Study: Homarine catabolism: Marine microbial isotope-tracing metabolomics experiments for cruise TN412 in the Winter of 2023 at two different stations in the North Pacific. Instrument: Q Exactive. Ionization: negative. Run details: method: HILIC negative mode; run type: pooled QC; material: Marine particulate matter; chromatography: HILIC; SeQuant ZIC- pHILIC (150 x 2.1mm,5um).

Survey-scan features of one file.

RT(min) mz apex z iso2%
23.64 97.003 1.3e5 - -
23.64 214.082 9.6e4 - -
23.65 206.057 5.2e4 - -
23.67 137.035 4.9e5 - -
23.67 61.017 4.7e5 - -
23.67 126.030 1.8e5 - -
23.67 164.939 7.8e4 - -
23.67 245.914 5.5e4 - -
23.68 138.914 4.7e4 - -
23.70 61.036 6.3e4 - -
23.70 203.929 5.7e4 - -
23.70 286.889 4.9e4 - -
23.71 265.910 5.8e4 - -
23.71 61.004 5.0e4 - -
23.73 87.044 2.4e5 - -
23.73 101.060 1.8e5 - -
23.73 192.041 5.2e4 - -
23.74 94.979 4.9e5 - -
23.74 117.020 1.5e5 - -
23.74 94.040 8.9e4 - -
23.74 78.958 5.8e4 - -
23.74 234.099 4.6e4 - -
23.76 82.040 3.6e5 - -
23.76 176.082 5.1e4 - -
23.77 94.992 3.7e5 - -
23.77 109.015 6.1e4 - -
23.77 77.013 5.9e4 - -
23.77 206.057 5.2e4 - -
23.77 110.037 4.7e4 - -
23.77 117.029 4.6e4 - -
23.77 87.027 4.4e4 - -
23.79 75.019 5.4e4 - -
23.79 208.073 5.3e4 - -
23.82 61.017 2.1e5 - -
23.82 272.925 8.9e4 - -
23.82 81.008 4.9e4 - -
23.85 235.083 6.1e4 - -
23.85 256.911 5.1e4 - -
23.87 61.027 6.8e4 - -
23.87 151.014 5.5e4 - -
23.87 176.082 4.8e4 - -
23.90 147.019 4.6e4 - -
23.93 107.037 5.5e4 - -
23.95 189.078 2.6e5 - -
23.95 61.002 2.1e5 - -
23.95 190.918 8.0e4 - -
23.95 106.016 6.9e4 - -
23.95 246.100 5.0e4 - -
23.95 165.066 4.9e4 - -
23.95 84.021 4.8e4 - -
23.95 132.029 4.5e4 - -
23.98 148.014 5.1e4 - -
23.98 226.073 4.7e4 - -
23.99 215.057 5.5e4 - -
23.99 215.010 4.4e4 - -
24.01 61.004 5.3e4 - -
24.01 233.068 4.5e4 - -
24.03 90.009 3.7e5 - -
24.03 143.035 6.7e4 - -
24.04 222.930 5.3e4 - -
24.04 236.079 4.7e4 - -
24.04 68.024 4.6e4 - -
24.06 80.013 6.3e4 - -
24.07 123.030 1.3e5 - -
24.07 117.020 1.1e5 - -
24.09 159.040 5.8e4 - -
24.10 103.003 7.1e4 - -
24.10 171.138 6.0e4 - -
24.10 183.041 5.4e4 - -
24.10 179.046 5.4e4 - -
24.12 184.007 8.5e4 - -
24.12 66.017 5.8e4 - -
24.12 188.046 5.7e4 - -
24.12 185.046 5.5e4 - -
24.12 87.027 4.6e4 - -
24.14 106.016 6.2e4 - -
24.15 124.014 1.2e5 - -
24.15 244.084 6.0e4 - -
24.15 236.915 5.1e4 - -
24.15 93.019 5.1e4 - -
24.17 286.889 5.1e4 - -
24.17 176.065 5.0e4 - -
24.17 157.025 4.9e4 - -
24.18 192.077 8.7e4 - -
24.20 61.002 1.2e5 - -
24.20 227.916 4.5e4 - -
24.21 244.904 6.3e4 - -
24.21 169.025 5.3e4 - -
24.23 111.055 3.7e5 - -
24.23 129.091 1.5e5 - -
24.23 123.030 1.2e5 - -
24.23 151.070 6.2e4 - -
24.23 176.082 6.1e4 - -
24.23 114.030 5.1e4 - -
24.24 94.979 3.8e5 - -
24.24 165.066 6.4e4 - -
24.24 178.073 5.6e4 - -
24.24 61.988 5.5e4 - -
24.24 93.020 4.8e4 - -
24.26 123.019 4.7e5 - -
24.26 117.020 9.5e4 - -
24.27 144.029 8.5e4 - -
24.27 94.963 8.1e4 - -
24.27 238.949 7.3e4 - -
24.27 346.877 6.5e4 - -
24.27 113.023 5.9e4 - -
24.27 81.008 5.1e4 - -
24.27 197.068 4.7e4 - -
24.29 214.081 1.3e5 - -
24.29 171.138 7.2e4 - -
24.29 139.062 5.7e4 - -
24.30 117.030 5.9e4 - -
24.32 214.081 1.2e5 - -
24.32 198.052 6.4e4 - -
24.32 80.024 5.8e4 - -
24.32 196.036 5.7e4 - -
24.32 64.005 5.3e4 - -
24.34 61.004 8.1e4 - -
24.34 165.049 5.6e4 - -
24.34 342.880 5.5e4 - -
24.34 112.027 5.3e4 - -
24.34 239.923 5.3e4 - -
24.35 256.911 8.0e4 - -
24.35 215.010 5.2e4 - -
24.35 112.022 5.1e4 - -
24.37 100.003 3.6e5 - -
24.37 84.019 3.4e5 - -
24.37 101.035 2.6e5 - -
24.37 127.014 1.8e5 - -
24.37 96.019 1.6e5 - -
24.37 154.025 1.3e5 - -
24.37 149.054 1.2e5 - -
24.37 117.019 1.2e5 - -
24.37 151.025 7.9e4 - -
24.37 289.897 6.9e4 - -
24.37 220.084 6.8e4 - -
24.37 114.038 6.8e4 - -
24.37 162.078 6.5e4 - -
24.37 235.084 6.4e4 - -
24.37 118.004 6.0e4 - -
24.37 106.016 5.9e4 - -
24.37 241.084 5.7e4 - -
24.37 82.048 5.2e4 - -
24.37 184.036 5.0e4 - -
24.37 297.886 5.0e4 - -
24.37 362.876 4.8e4 - -
24.37 395.862 4.6e4 - -
24.38 76.990 2.3e5 - -
24.38 128.034 2.0e5 - -
24.38 209.068 1.0e5 - -
24.38 109.023 7.0e4 - -
24.38 206.057 5.9e4 - -
24.38 292.906 5.6e4 - -
24.38 161.035 5.0e4 - -
24.40 89.023 1.3e5 - -
24.40 133.059 9.5e4 - -
24.40 333.881 8.9e4 - -
24.40 247.912 8.3e4 - -
24.40 88.039 8.0e4 - -
24.40 207.052 7.8e4 - -
24.40 226.073 6.0e4 - -
24.40 280.898 5.5e4 - -
24.41 135.055 1.8e5 - -
24.41 102.055 1.0e5 - -
24.41 300.894 8.4e4 - -
24.41 406.859 7.5e4 - -
24.41 61.036 6.4e4 - -
24.43 171.040 7.2e4 - -
24.43 106.016 7.0e4 - -
24.43 223.083 6.1e4 - -
24.43 353.877 5.8e4 - -
24.43 104.034 5.0e4 - -
24.43 554.808 5.0e4 - -
24.43 179.046 4.8e4 - -
24.43 107.011 4.5e4 - -
24.44 288.887 7.0e4 - -
24.44 451.853 6.9e4 - -
24.44 439.845 6.6e4 - -
24.44 345.888 6.6e4 - -
24.44 129.055 6.5e4 - -
24.44 492.827 5.6e4 - -
24.46 110.024 3.3e5 - -
24.46 61.001 3.1e5 - -
24.46 159.040 6.6e4 - -
24.46 165.049 6.0e4 - -
24.46 184.072 5.7e4 - -
24.46 484.838 4.5e4 - -
24.48 135.019 2.7e5 - -
24.48 61.017 1.7e5 - -
24.48 92.013 1.1e5 - -
24.48 459.841 8.1e4 - -
24.48 219.088 7.5e4 - -
24.48 228.089 6.7e4 - -
24.48 142.014 4.7e4 - -
24.48 192.052 4.5e4 - -
24.49 117.019 1.7e5 - -
24.49 159.030 1.3e5 - -
24.49 124.039 1.2e5 - -
24.49 167.057 1.2e5 - -
24.49 93.028 9.8e4 - -
24.49 140.034 8.8e4 - -
24.49 120.027 7.9e4 - -
24.49 219.052 5.8e4 - -
24.49 233.068 5.8e4 - -
24.49 114.985 5.7e4 - -
24.49 167.065 5.4e4 - -
24.49 537.821 5.3e4 - -
24.49 174.078 5.3e4 - -
24.49 164.057 4.9e4 - -
24.51 203.057 1.6e5 - -
24.51 174.030 8.7e4 - -
24.51 169.061 7.2e4 - -
24.51 171.138 6.4e4 - -
24.51 97.011 5.6e4 - -
24.51 98.043 5.5e4 - -
24.51 146.054 4.9e4 - -
24.51 174.041 4.9e4 - -
24.51 84.021 4.8e4 - -
24.51 226.869 4.4e4 - -
24.52 568.814 1.1e5 - -
24.52 61.005 9.4e4 - -
24.52 142.025 7.8e4 - -
24.52 114.030 6.5e4 - -
24.52 164.065 5.5e4 - -
24.52 128.009 5.3e4 - -
24.54 442.853 8.9e4 - -
24.54 144.020 5.9e4 - -
24.54 123.988 4.9e4 - -
24.55 115.075 3.2e5 - -
24.55 123.038 1.2e5 - -
24.55 130.014 9.4e4 - -
24.55 199.062 8.8e4 - -
24.55 204.053 7.3e4 - -
24.55 145.040 7.1e4 - -
24.55 215.057 6.7e4 - -
24.55 70.029 6.3e4 - -
24.55 131.045 6.0e4 - -
24.55 165.066 5.8e4 - -
24.55 87.027 5.3e4 - -
24.57 140.965 4.6e5 1 -
24.57 196.935 1.5e5 - -
24.58 112.984 8.8e4 - -
24.58 247.931 8.4e4 - -
24.60 135.019 2.4e5 - -
24.60 162.030 2.1e5 - -
24.60 244.084 6.2e4 - -
24.61 84.008 3.8e5 - -
24.61 67.029 3.6e5 - -
24.61 100.003 3.3e5 - -
24.61 168.041 2.3e5 - -
24.61 104.024 2.0e5 - -
24.61 79.029 1.9e5 - -
24.61 143.045 1.6e5 - -
24.61 217.073 1.3e5 - -
24.61 165.030 1.0e5 - -
24.61 61.027 9.6e4 - -
24.61 147.056 8.9e4 - -
24.61 81.008 8.8e4 - -
24.63 120.019 3.9e5 - -
24.63 328.879 3.2e5 - -
24.63 139.014 1.7e5 - -
24.63 166.025 7.7e4 - -
24.64 127.050 4.1e5 - -
24.64 312.902 3.1e5 - -
24.64 352.895 2.8e5 - -
24.64 283.906 2.4e5 - -
24.64 165.041 2.1e5 - -
24.64 101.060 2.0e5 - -
24.64 167.046 1.8e5 - -
24.64 434.844 1.6e5 - -
24.64 210.059 1.4e5 - -
24.64 138.019 1.3e5 - -
24.64 61.998 1.2e5 - -
24.64 196.072 9.4e4 - -
24.64 80.013 8.7e4 - -
24.64 119.035 8.3e4 - -
24.64 84.044 8.0e4 - -
24.64 147.019 7.3e4 - -
24.66 93.033 4.2e5 - -
24.66 222.915 4.1e5 - -
24.66 133.040 3.6e5 - -
24.66 115.075 3.3e5 - -
24.66 87.044 2.7e5 - -
24.66 121.029 2.1e5 - -
24.66 153.066 9.5e4 - -
24.66 126.038 9.4e4 - -
24.66 96.032 9.2e4 - -
24.67 61.001 4.4e5 - -
24.67 202.073 1.7e5 - -
24.69 141.030 4.2e5 - -
24.69 129.030 3.0e5 - -
24.69 87.019 2.1e5 - -
24.69 132.019 1.9e5 - -
24.69 112.051 1.7e5 - -
24.69 180.077 1.6e5 - -
24.69 221.068 1.5e5 - -
24.69 248.928 9.9e4 - -
24.69 96.027 9.2e4 - -
24.69 96.044 8.1e4 - -
24.71 90.009 4.9e5 - -
24.71 123.055 4.7e5 - -
24.71 76.003 3.7e5 - -
24.71 394.851 2.9e5 - -
24.71 193.073 2.2e5 - -
24.71 258.909 2.1e5 - -
24.71 286.923 1.8e5 - -
24.71 190.062 1.7e5 - -
24.71 112.998 1.5e5 - -
24.71 524.831 1.3e5 - -
24.71 85.028 1.0e5 - -
24.71 141.066 1.0e5 - -
24.72 176.046 3.0e5 - -
24.72 151.062 2.3e5 - -
24.72 147.067 1.9e5 - -
24.72 117.020 1.8e5 - -
24.72 158.035 1.7e5 - -
24.72 136.014 1.6e5 - -
24.72 92.049 1.5e5 - -
24.72 168.972 1.5e5 - -
24.72 94.040 1.3e5 - -
24.72 112.014 1.0e5 - -
24.73 170.056 1.9e5 - -
24.73 108.056 1.7e5 - -
24.73 101.988 1.4e5 - -
24.75 150.962 3.1e5 - -
24.75 418.866 2.8e5 - -
24.75 85.040 2.5e5 - -
24.75 674.776 1.9e5 - -
24.75 101.023 1.8e5 - -
24.75 115.050 1.8e5 - -
24.75 226.054 1.7e5 - -
24.75 156.041 1.7e5 - -
24.75 115.029 1.2e5 - -
24.77 250.921 3.7e5 - -
24.77 214.080 1.4e5 - -
24.77 109.014 1.0e5 - -
24.78 157.123 2.3e5 - -
24.78 568.812 1.8e5 - -
24.78 122.024 1.7e5 - -
24.78 337.390 1.4e5 - -
24.80 548.819 4.2e5 - -
24.80 135.019 3.2e5 - -
24.80 143.107 3.1e5 - -
24.80 137.046 3.0e5 - -
24.80 410.368 2.0e5 - -
24.80 137.054 2.0e5 - -
24.81 61.017 4.0e5 - -
24.81 442.852 3.3e5 - -
24.81 503.824 3.2e5 - -
24.81 147.030 2.0e5 - -
24.81 711.433 2.0e5 - -
24.81 109.003 1.9e5 - -
24.81 343.897 1.9e5 - -
24.81 71.013 1.8e5 - -
24.81 111.974 1.6e5 - -
24.81 357.885 1.5e5 - -
24.84 121.029 2.2e5 - -
24.86 94.029 4.5e5 - -
24.86 89.013 3.3e5 - -
24.86 123.940 1.5e5 - -
24.87 602.307 2.5e5 - -
24.87 873.377 2.4e5 - -
24.87 243.919 2.4e5 - -
24.87 213.073 2.1e5 - -
24.87 313.918 1.8e5 - -
24.87 174.067 1.6e5 - -
24.87 549.818 1.6e5 - -
24.89 792.243 4.9e5 - -
24.89 126.030 4.3e5 - -
24.89 112.003 2.6e5 - -
24.89 833.746 2.4e5 - -
24.89 96.056 2.1e5 - -
24.90 655.790 3.4e5 - -
24.90 87.008 3.1e5 - -
24.90 769.771 2.8e5 - -
24.90 782.076 2.7e5 - -
24.90 790.074 2.5e5 - -
24.90 102.019 2.4e5 - -
24.90 115.014 2.3e5 - -
24.90 116.034 1.9e5 - -
24.90 193.073 1.8e5 - -
24.90 115.039 1.7e5 - -
24.92 470.838 2.4e5 - -
24.92 878.209 2.3e5 - -
24.92 652.817 2.1e5 - -
24.93 100.039 4.0e5 - -
24.93 116.024 3.2e5 - -
24.93 153.030 2.8e5 - -
24.93 102.989 2.1e5 - -
24.93 124.014 1.9e5 - -
24.93 79.029 1.9e5 - -
24.93 71.013 1.8e5 - -
24.93 99.055 1.6e5 - -
24.93 123.987 1.5e5 - -
24.93 83.000 1.2e5 - -
24.95 84.027 3.3e5 - -
